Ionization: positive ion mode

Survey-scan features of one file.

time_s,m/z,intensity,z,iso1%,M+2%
732,438.391,1.9e1,-,-,-
732,437.354,1.3e1,-,-,-
733,115.973,2.2e1,-,-,-
733,141.003,2.1e1,-,-,-
734,524.379,1.7e1,-,-,-
734,395.354,9.1e0,-,-,-
734,518.337,8.1e0,-,-,-
734,305.284,1.4e1,-,-,-
734,140.960,1.0e1,-,-,-
734,100.013,1.0e1,-,-,-
734,156.995,9.1e0,-,-,-
735,139.992,4.4e1,-,-,-
735,115.970,2.8e1,-,-,-
735,113.019,2.0e1,-,-,-
735,337.285,9.1e0,-,-,-
736,143.965,3.2e1,-,-,-
737,140.995,1.9e1,-,-,-
737,380.352,1.5e1,-,-,-
737,145.966,1.1e1,-,-,-
738,153.982,1.1e1,-,-,-
738,128.956,1.7e1,-,-,-
738,101.073,1.5e1,-,-,-
739,454.386,1.7e1,-,-,-
739,100.017,1.4e1,-,-,-
739,114.021,9.1e0,-,-,-
741,158.970,2.6e1,-,-,-
741,102.035,8.1e0,-,-,-
741,102.097,1.4e1,-,-,-
742,184.993,4.1e1,-,-,-
742,415.313,2.5e1,-,-,-
742,113.018,2.1e1,-,-,-
742,179.004,9.1e0,-,-,-
743,101.513,1.0e1,-,-,-
744,480.328,2.1e1,-,-,-
744,128.960,2.0e1,-,-,-
745,184.995,3.8e1,-,-,-
745,143.967,3.6e1,-,-,-
745,241.897,2.4e1,-,-,-
745,138.976,9.0e0,-,-,-
746,340.368,3.1e1,-,-,-
746,165.995,1.6e1,-,-,-
746,137.974,1.1e1,-,-,-
746,112.522,2.6e1,-,-,-
747,327.260,1.1e1,-,-,-
747,524.350,1.5e1,-,-,-
748,142.997,1.1e1,-,-,-
749,137.967,1.6e1,-,-,-
749,111.525,4.3e1,-,-,-
749,186.986,2.7e1,-,-,-
749,158.974,2.4e1,-,-,-
750,223.995,1.7e1,-,-,-
750,284.912,1.0e1,-,-,-
750,523.375,4.1e1,-,-,-
750,517.382,2.4e1,-,-,-
751,130.976,1.2e1,-,-,-
752,100.014,1.4e1,-,-,-
753,110.020,2.9e1,-,-,-
753,224.000,1.5e1,-,-,-
753,115.970,2.8e1,-,-,-
753,114.020,8.1e0,-,-,-
754,512.436,4.5e1,-,-,-
754,600.478,1.9e1,-,-,-
754,158.970,2.4e1,-,-,-
755,110.023,3.2e1,-,-,-
755,556.459,2.8e1,-,-,-
755,141.002,3.1e1,-,-,-
756,340.370,4.1e1,-,-,-
756,100.014,1.5e1,-,-,-
756,245.886,1.0e1,-,-,-
757,156.993,1.0e1,-,-,-
757,101.509,1.0e1,-,-,-
757,186.981,2.9e1,-,-,-
758,149.030,3.0e1,-,-,-
758,526.434,1.2e1,-,-,-
758,113.970,2.9e1,1,7,-
759,424.373,1.8e1,-,-,-
759,145.965,1.6e1,-,-,-
759,142.996,1.5e1,-,-,-
760,513.426,1.3e1,-,-,-
761,517.384,2.5e1,-,-,-
761,243.900,2.0e1,-,-,-
762,468.404,4.8e1,-,-,-
762,430.347,1.3e1,-,-,-
763,141.966,5.0e1,-,-,-
763,509.300,4.1e1,-,-,-
763,512.431,2.7e1,-,-,-
764,153.967,1.2e1,-,-,-
764,113.970,3.0e1,-,-,-
764,338.290,2.9e1,-,-,-
764,471.268,1.7e1,-,-,-
764,531.283,1.5e1,-,-,-
764,144.990,1.0e1,-,-,-
765,489.264,1.2e1,-,-,-
765,335.271,1.5e1,-,-,-
765,510.294,1.1e1,-,-,-
765,102.093,1.0e1,-,-,-
766,101.515,8.1e0,-,-,-
766,451.380,2.7e1,-,-,-
766,452.400,1.9e1,-,-,-
767,473.274,1.5e1,-,-,-
768,509.306,3.3e1,-,-,-
768,438.397,2.4e1,-,-,-
768,140.961,1.4e1,-,-,-
768,140.955,9.3e0,-,-,-
769,658.525,8.1e0,-,-,-
769,112.522,2.5e1,-,-,-
769,153.971,1.3e1,-,-,-
770,385.301,4.9e1,-,-,-
770,341.383,1.2e1,-,-,-
771,407.352,3.1e1,-,-,-
771,386.312,1.2e1,-,-,-
771,102.092,8.1e0,-,-,-
771,491.288,2.0e1,-,-,-
771,142.995,1.8e1,-,-,-
771,138.978,1.1e1,-,-,-
772,363.320,3.5e1,-,-,-
772,340.372,3.4e1,-,-,-
772,100.017,2.0e1,-,-,-
772,469.414,9.1e0,-,-,-
772,385.307,3.7e1,-,-,-
773,408.369,2.6e1,-,-,-
773,158.967,2.0e1,-,-,-
773,156.992,1.4e1,-,-,-
773,491.301,1.4e1,-,-,-
773,143.966,3.7e1,-,-,-
773,284.919,1.3e1,-,-,-
774,363.325,3.8e1,-,-,-
774,394.364,1.9e1,-,-,-
774,452.406,1.5e1,-,-,-
774,468.401,2.6e1,-,-,-
775,137.967,1.4e1,-,-,-
775,256.925,9.0e0,-,-,-
775,112.968,1.2e1,-,-,-
775,517.376,8.1e0,-,-,-
776,101.010,9.1e0,-,-,-
777,143.969,4.1e1,-,-,-
777,101.513,1.4e1,-,-,-
777,145.964,2.0e1,-,-,-
777,491.286,1.7e1,-,-,-
778,385.309,4.3e1,-,-,-
778,113.969,3.1e1,-,-,-
778,509.297,2.8e1,-,-,-
778,243.892,2.4e1,-,-,-
778,155.012,1.1e1,-,-,-
778,241.893,2.4e1,-,-,-
778,319.299,1.1e1,-,-,-
779,424.375,1.3e1,-,-,-
779,149.030,1.3e1,-,-,-
779,531.421,1.1e1,-,-,-
779,140.957,9.5e0,-,-,-
780,512.424,1.4e1,-,-,-
780,184.997,4.5e1,-,-,-
782,140.997,3.1e1,-,-,-
782,338.290,3.1e1,-,-,-
782,182.967,2.8e1,-,-,-
783,145.960,1.4e1,-,-,-
783,185.993,9.1e0,-,-,-
783,113.020,2.8e1,-,-,-
783,468.405,1.5e1,-,-,-
784,243.893,2.4e1,-,-,-
784,102.133,8.1e0,-,-,-
785,137.966,1.4e1,-,-,-
785,340.367,2.4e1,-,-,-
785,102.095,1.0e1,-,-,-
785,154.968,1.0e1,-,-,-
786,184.994,4.3e1,-,-,-
786,546.413,1.4e1,-,-,-
786,110.021,2.5e1,-,-,-
786,418.258,9.1e0,-,-,-
786,619.453,8.9e0,-,-,-
787,165.990,2.3e1,-,-,-
787,142.993,1.5e1,-,-,-
788,112.523,2.8e1,-,-,-
788,435.260,2.7e1,-,-,-
788,145.962,2.1e1,-,-,-
789,186.987,2.8e1,-,-,-
789,143.970,4.0e1,-,-,-
789,158.970,1.9e1,-,-,-
790,141.001,3.2e1,-,-,-
790,570.468,1.8e1,-,-,-
790,149.031,9.1e0,-,-,-
791,143.966,4.2e1,-,-,-
791,141.965,3.7e1,-,-,-
791,115.971,2.5e1,-,-,-
791,223.998,1.9e1,-,-,-
791,101.513,1.2e1,-,-,-
791,144.989,9.1e0,-,-,-
792,256.924,1.1e1,-,-,-
794,154.970,1.1e1,-,-,-
794,114.021,9.1e0,-,-,-
795,140.999,2.3e1,-,-,-
795,304.980,2.0e1,-,-,-
795,140.958,9.1e0,-,-,-
795,484.287,1.7e1,-,-,-
796,526.438,3.0e1,-,-,-
796,165.994,2.1e1,-,-,-
796,580.223,1.3e1,-,-,-
796,685.135,9.1e0,-,-,-
797,641.133,1.3e1,-,-,-
797,918.540,1.7e1,-,-,-
